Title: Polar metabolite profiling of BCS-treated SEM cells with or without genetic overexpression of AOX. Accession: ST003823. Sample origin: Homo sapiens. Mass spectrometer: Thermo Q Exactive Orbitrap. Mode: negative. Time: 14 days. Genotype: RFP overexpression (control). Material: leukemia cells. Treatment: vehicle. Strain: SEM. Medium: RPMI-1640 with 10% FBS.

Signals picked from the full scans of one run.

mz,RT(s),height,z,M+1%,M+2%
328.286,108,7.5e5,-,-,-
749.193,108,7.3e5,-,-,-
265.148,108,6.7e5,-,-,-
323.169,108,5.7e5,-,-,-
269.248,108,5.7e5,-,-,-
536.504,108,3.3e5,-,-,-
516.288,108,3.0e5,-,-,-
298.943,108,2.7e5,-,-,-
79.957,108,2.3e5,-,-,-
72.703,108,2.1e5,-,-,-
738.511,108,1.7e5,-,-,-
79.956,108,1.5e5,-,-,-
668.284,108,1.0e5,-,-,-
309.153,109,6.3e5,-,-,-
656.310,109,2.3e5,-,-,-
735.175,109,1.1e6,-,-,-
281.249,109,9.9e5,-,-,-
339.165,109,3.6e5,-,-,-
325.148,109,2.7e5,-,-,-
279.233,109,2.0e5,-,-,-
420.033,110,6.9e5,-,-,-
275.979,110,1.1e6,-,-,-
382.999,110,8.7e5,-,-,-
721.160,110,8.6e5,-,-,-
350.016,110,8.5e5,-,-,-
122.991,110,5.1e5,-,-,-
295.137,110,4.5e5,-,-,-
179.017,110,3.7e5,-,-,-
289.980,110,3.4e5,-,-,-
327.164,110,2.7e5,-,-,-
271.228,110,2.5e5,-,-,-
94.225,110,2.4e5,-,-,-
297.243,110,1.8e5,-,-,-
290.990,112,4.9e5,-,-,-
363.978,112,4.0e5,-,-,-
334.978,112,2.2e5,-,-,-
288.015,112,1.6e5,-,-,-
336.327,112,1.3e6,1,21,-
391.024,112,1.1e6,1,27,-
870.592,112,1.1e6,1,50,-
